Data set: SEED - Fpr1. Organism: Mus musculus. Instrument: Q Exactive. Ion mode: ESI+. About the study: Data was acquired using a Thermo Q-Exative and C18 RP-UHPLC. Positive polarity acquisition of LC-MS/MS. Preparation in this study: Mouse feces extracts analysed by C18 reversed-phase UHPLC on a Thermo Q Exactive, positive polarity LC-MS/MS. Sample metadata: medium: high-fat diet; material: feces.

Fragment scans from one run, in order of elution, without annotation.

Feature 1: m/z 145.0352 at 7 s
**++++, > 50 %** 84.960 / 122.019
**+++, 15–50 %** 102.970
**++, 4–15 %** 97.008 / 120.981 / 121.966
**+, ≤ 4 %** 56.965 / 85.963

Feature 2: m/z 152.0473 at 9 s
**++++, > 50 %** 152.047
**+++, 15–50 %** 58.066 / 59.073 / 111.969 / 128.019
**++, 4–15 %** 70.942 / 84.960 / 88.004 / 100.024 / 105.004 / 129.979
**+, ≤ 4 %** 86.993 / 88.952 / 92.950 / 101.025 / 102.948 / 107.960 / 110.009 / 113.964 / 129.020 / 130.016 / 146.030

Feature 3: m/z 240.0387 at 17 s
**++++, > 50 %** 240.039
**+++, 15–50 %** 184.013
**++, 4–15 %** 166.002
**+, ≤ 4 %** 84.045 / 84.960 / 112.051 / 133.034 / 147.992 / 166.073 / 167.003 / 172.096 / 175.045 / 184.996 / 185.014 / 192.017 / 210.028 / 216.083 / 216.951 / 222.028 / 223.012 / 234.961

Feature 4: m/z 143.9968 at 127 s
**++++, > 50 %** 84.960
**+++, 15–50 %** 79.018 / 88.023 / 102.970 / 122.019
**++, 4–15 %** 56.965 / 70.013 / 120.024 / 120.981 / 121.966
**+, ≤ 4 %** 97.008

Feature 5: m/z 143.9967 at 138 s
**++++, > 50 %** 79.018 / 84.960
**+++, 15–50 %** 88.023 / 102.970 / 122.019
**++, 4–15 %** 56.965 / 70.013 / 97.008 / 120.024 / 120.981 / 121.966

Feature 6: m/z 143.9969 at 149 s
**++++, > 50 %** 79.018 / 84.960
**+++, 15–50 %** 88.023 / 102.970 / 122.019
**++, 4–15 %** 56.965 / 70.013 / 97.008 / 120.024 / 120.981 / 121.966

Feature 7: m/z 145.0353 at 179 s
**++++, > 50 %** 84.960 / 122.019
**+++, 15–50 %** 118.065 / 121.966
**++, 4–15 %** 62.929 / 81.015 / 97.008 / 102.970 / 120.981
**+, ≤ 4 %** 56.965 / 90.020 / 98.024 / 103.956 / 104.009

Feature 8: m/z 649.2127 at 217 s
**++++, > 50 %** 534.220
**+++, 15–50 %** 535.222
**++, 4–15 %** 552.233

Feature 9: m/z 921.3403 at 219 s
**++++, > 50 %** 311.081
**+++, 15–50 %** 126.022 / 337.253 / 462.270 / 480.276
**++, 4–15 %** 156.011 / 156.077 / 208.063 / 209.131 / 319.242 / 463.274 / 464.268
**+, ≤ 4 %** 57.933 / 61.087 / 162.027 / 464.862 / 498.283 / 514.289 / 519.153 / 618.207 / 659.583 / 665.190

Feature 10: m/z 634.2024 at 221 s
**++++, > 50 %** 536.235
**++, 4–15 %** 148.004 / 395.255 / 500.216 / 518.225 / 520.270 / 537.238
**+, ≤ 4 %** 462.268

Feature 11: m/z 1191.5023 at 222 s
**++++, > 50 %** 337.252 / 462.267
**+++, 15–50 %** 126.022 / 209.132 / 227.143 / 319.242 / 480.278
**++, 4–15 %** 159.117 / 199.148 / 208.064 / 213.164 / 227.178 / 241.195 / 338.255 / 463.270 / 498.288
**+, ≤ 4 %** 107.085 / 145.101 / 211.148 / 225.164 / 320.245 / 481.282

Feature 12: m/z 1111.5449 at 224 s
**++++, > 50 %** 462.267
**+++, 15–50 %** 126.022 / 319.242 / 337.252 / 480.277
**++, 4–15 %** 159.117 / 199.148 / 208.064 / 209.132 / 213.164 / 227.144 / 227.179 / 338.257 / 463.269 / 498.287
**+, ≤ 4 %** 161.133 / 225.163 / 229.158

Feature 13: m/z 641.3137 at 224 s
**++++, > 50 %** 462.267
**+++, 15–50 %** 126.022 / 209.133 / 319.242 / 337.252 / 463.271 / 480.275
**++, 4–15 %** 159.116 / 199.148 / 208.064 / 213.164 / 219.114 / 227.143 / 227.179 / 280.117 / 338.255 / 464.270 / 498.286 / 542.250 / 543.259 / 561.361
**+, ≤ 4 %** 481.280

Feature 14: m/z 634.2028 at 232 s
**++++, > 50 %** 536.235
**++, 4–15 %** 148.004 / 395.255 / 500.213 / 518.223 / 520.268 / 537.238
**+, ≤ 4 %** 502.257

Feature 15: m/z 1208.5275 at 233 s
**++++, > 50 %** 337.252 / 462.267
**+++, 15–50 %** 126.022 / 319.242 / 480.278 / 498.288
**++, 4–15 %** 208.065 / 209.132 / 227.143 / 338.257 / 343.166 / 463.270
**+, ≤ 4 %** 159.118 / 199.148 / 211.149 / 213.164 / 225.164 / 227.179 / 344.172 / 516.294 / 593.331 / 818.722

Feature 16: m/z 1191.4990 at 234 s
**++++, > 50 %** 337.252 / 462.267
**+++, 15–50 %** 126.022 / 209.132 / 227.143 / 319.242 / 480.278
**++, 4–15 %** 159.117 / 199.149 / 208.063 / 213.164 / 343.165 / 344.170 / 345.176 / 463.270 / 498.291
**+, ≤ 4 %** 211.148 / 227.180 / 241.196 / 295.240 / 481.279 / 594.337

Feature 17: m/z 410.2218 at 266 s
**++++, > 50 %** 369.195
**+++, 15–50 %** 229.075 / 269.106 / 351.185 / 387.206
**++, 4–15 %** 247.085 / 251.096 / 287.117 / 333.173 / 370.199 / 388.209
**+, ≤ 4 %** 211.065 / 241.111 / 352.188

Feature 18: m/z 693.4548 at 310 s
**++++, > 50 %** 349.199
**+++, 15–50 %** 367.246
**++, 4–15 %** 221.115 / 223.094 / 350.201
**+, ≤ 4 %** 367.178 / 383.239

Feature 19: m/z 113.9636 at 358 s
**++++, > 50 %** 71.029
**+++, 15–50 %** 80.035
**++, 4–15 %** 72.937 / 90.948 / 91.001 / 100.024
**+, ≤ 4 %** 62.024

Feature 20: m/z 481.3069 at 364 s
**++++, > 50 %** 417.309 / 481.307
**+++, 15–50 %** 140.068
**++, 4–15 %** 126.022 / 347.267 / 373.282 / 418.312
**+, ≤ 4 %** 95.085 / 151.075 / 151.085 / 191.107

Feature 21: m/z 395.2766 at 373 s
**++++, > 50 %** 395.279
**+, ≤ 4 %** 71.086 / 81.070 / 89.060 / 95.085 / 130.130 / 185.133 / 227.157 / 273.183 / 285.329 / 292.326 / 308.664

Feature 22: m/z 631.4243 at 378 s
**++++, > 50 %** 335.189
**+++, 15–50 %** 317.178 / 353.200
**++, 4–15 %** 318.182 / 336.192
**+, ≤ 4 %** 358.205

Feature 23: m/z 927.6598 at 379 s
**++++, > 50 %** 335.189
**+++, 15–50 %** 317.178 / 353.200
**++, 4–15 %** 336.193 / 358.205 / 595.402
**+, ≤ 4 %** 318.183

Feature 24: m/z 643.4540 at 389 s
**++++, > 50 %** 349.235
**+++, 15–50 %** 317.208
**++, 4–15 %** 349.146 / 350.239
**+, ≤ 4 %** 318.210 / 367.158

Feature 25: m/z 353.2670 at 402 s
**++++, > 50 %** 353.265
**+++, 15–50 %** 71.086 / 303.231
**++, 4–15 %** 57.070 / 67.055 / 79.055 / 80.948 / 81.070 / 90.977 / 93.070 / 95.086 / 97.065 / 99.080 / 105.070 / 107.086 / 109.101 / 121.101 / 133.101 / 165.128 / 230.142 / 317.248 / 335.260

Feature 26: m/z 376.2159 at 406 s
**++++, > 50 %** 353.200
**+++, 15–50 %** 335.188 / 371.212
**++, 4–15 %** 80.948 / 253.111 / 341.206 / 354.204 / 376.215

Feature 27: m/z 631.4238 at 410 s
**++++, > 50 %** 353.200
**+++, 15–50 %** 335.188 / 371.211 / 631.425
**++, 4–15 %** 354.203 / 372.213 / 376.216

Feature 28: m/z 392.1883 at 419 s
**++++, > 50 %** 149.023 / 351.162
**+++, 15–50 %** 349.146 / 369.172
**++, 4–15 %** 57.070 / 71.086 / 150.027 / 167.034 / 352.165
**+, ≤ 4 %** 90.977 / 130.979 / 290.336 / 333.151 / 367.155

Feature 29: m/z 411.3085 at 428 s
**++++, > 50 %** 343.222
**+++, 15–50 %** 411.308
**++, 4–15 %** 344.226
**+, ≤ 4 %** 151.062 / 320.931

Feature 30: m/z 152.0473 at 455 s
**++++, > 50 %** 88.004 / 97.010
**+++, 15–50 %** 87.004 / 89.002 / 98.007 / 100.014 / 111.020 / 115.964 / 152.047
**++, 4–15 %** 58.066 / 59.073 / 78.999 / 99.013 / 112.018 / 113.964 / 131.974 / 133.975 / 138.980
**+, ≤ 4 %** 77.999 / 109.019 / 116.972 / 128.019

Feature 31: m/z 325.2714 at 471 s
**++++, > 50 %** 325.271
**+++, 15–50 %** 80.948
**++, 4–15 %** 69.913 / 220.900 / 302.826
**+, ≤ 4 %** 62.037 / 75.074 / 191.144 / 200.772

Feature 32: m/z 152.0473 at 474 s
**++++, > 50 %** 88.004 / 97.010
**+++, 15–50 %** 87.004 / 89.002 / 100.014 / 111.020 / 115.964
**++, 4–15 %** 78.999 / 98.007 / 113.964 / 117.960 / 133.975 / 138.980 / 152.047
**+, ≤ 4 %** 59.073 / 106.015 / 109.019 / 112.018 / 116.972 / 131.974 / 135.970 / 140.975

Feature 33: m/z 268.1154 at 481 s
**++++, > 50 %** 87.044 / 90.977 / 101.060 / 172.097 / 186.113
**+++, 15–50 %** 158.964 / 268.115
**++, 4–15 %** 80.948 / 98.984 / 132.987 / 149.959 / 187.118
**+, ≤ 4 %** 52.031 / 59.935 / 100.076 / 200.126 / 206.252

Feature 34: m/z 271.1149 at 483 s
**++++, > 50 %** 271.114
**++, 4–15 %** 70.966 / 71.086 / 76.982 / 80.948 / 92.866 / 124.086 / 135.003 / 149.132 / 184.889 / 236.976 / 248.721

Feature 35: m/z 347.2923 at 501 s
**++++, > 50 %** 347.292
**+++, 15–50 %** 90.977
**++, 4–15 %** 80.948 / 184.889 / 198.904

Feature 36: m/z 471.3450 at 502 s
**++++, > 50 %** 440.325 / 471.344
**+++, 15–50 %** 80.948 / 90.977 / 441.331
**++, 4–15 %** 107.967 / 184.888 / 293.875

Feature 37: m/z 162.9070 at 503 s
**++++, > 50 %** 105.034
**+++, 15–50 %** 90.977 / 113.964 / 118.136 / 121.101 / 121.886 / 131.874

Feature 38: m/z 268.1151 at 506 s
**++++, > 50 %** 90.977 / 101.060 / 172.097 / 186.113
**+++, 15–50 %** 87.044 / 158.964 / 268.115
**++, 4–15 %** 98.984 / 208.095
**+, ≤ 4 %** 94.886 / 132.988 / 169.836 / 200.863

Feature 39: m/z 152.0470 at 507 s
**++++, > 50 %** 88.004
**+++, 15–50 %** 89.002 / 97.009 / 100.014 / 111.020 / 115.964
**++, 4–15 %** 78.999 / 87.004 / 98.007 / 112.018 / 133.975 / 138.980 / 152.047
**+, ≤ 4 %** 59.073 / 99.014 / 106.015 / 109.019 / 113.964 / 116.972 / 117.959 / 135.970 / 140.975

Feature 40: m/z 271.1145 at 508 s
**++++, > 50 %** 271.114
**+++, 15–50 %** 184.889
**++, 4–15 %** 95.085 / 97.893 / 135.003 / 185.889 / 243.187
**+, ≤ 4 %** 73.876

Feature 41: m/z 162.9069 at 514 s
**++++, > 50 %** 105.033
**+++, 15–50 %** 87.044 / 90.977 / 122.072

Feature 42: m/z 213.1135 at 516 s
**++++, > 50 %** 213.113
**+++, 15–50 %** 88.076 / 149.940
**++, 4–15 %** 131.930 / 145.043 / 195.131
**+, ≤ 4 %** 78.908 / 90.903 / 130.086

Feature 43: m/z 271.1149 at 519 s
**++++, > 50 %** 184.889 / 271.115
**++, 4–15 %** 57.070 / 133.000 / 135.003 / 145.103 / 185.890 / 196.058 / 217.028 / 230.141
**+, ≤ 4 %** 62.045 / 141.882

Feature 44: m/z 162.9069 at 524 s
**++++, > 50 %** 90.976 / 105.033
**+++, 15–50 %** 53.068 / 99.924 / 162.907

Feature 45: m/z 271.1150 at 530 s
**++++, > 50 %** 184.889 / 271.115
**++, 4–15 %** 74.075 / 124.088 / 135.003
**+, ≤ 4 %** 52.071 / 101.037

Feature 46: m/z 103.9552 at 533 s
**++++, > 50 %** 60.045 / 60.081 / 62.929 / 64.016
**+++, 15–50 %** 58.066 / 59.061 / 61.040 / 86.060

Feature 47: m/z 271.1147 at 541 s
**++++, > 50 %** 184.889 / 271.115
**++, 4–15 %** 90.977 / 135.003 / 185.889 / 225.110
**+, ≤ 4 %** 88.063 / 109.002 / 124.087 / 230.141

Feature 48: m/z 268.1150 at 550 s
**++++, > 50 %** 90.977
**+++, 15–50 %** 87.044 / 101.060 / 158.964 / 172.097 / 186.113
**++, 4–15 %** 268.115
**+, ≤ 4 %** 73.029 / 98.984 / 132.988 / 200.863

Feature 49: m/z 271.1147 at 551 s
**++++, > 50 %** 271.115
**+++, 15–50 %** 135.003 / 184.889
**++, 4–15 %** 148.088 / 162.998 / 185.889
**+, ≤ 4 %** 225.110

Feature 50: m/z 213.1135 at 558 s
**++++, > 50 %** 213.113
**++, 4–15 %** 88.076
**+, ≤ 4 %** 70.919 / 83.932 / 145.043 / 149.940 / 169.017

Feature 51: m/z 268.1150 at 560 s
**++++, > 50 %** 90.977
**+++, 15–50 %** 87.044 / 101.060 / 158.964 / 172.097 / 186.112
**++, 4–15 %** 268.115
**+, ≤ 4 %** 73.029 / 194.079

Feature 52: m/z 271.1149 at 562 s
**++++, > 50 %** 271.115
**+++, 15–50 %** 135.003 / 184.889
**++, 4–15 %** 124.087 / 148.087 / 162.997 / 230.141
**+, ≤ 4 %** 61.909 / 144.909 / 158.064

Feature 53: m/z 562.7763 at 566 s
**++++, > 50 %** 90.977 / 158.964
**+++, 15–50 %** 226.952
**++, 4–15 %** 188.112 / 411.907 / 480.923
**+, ≤ 4 %** 58.026 / 69.009
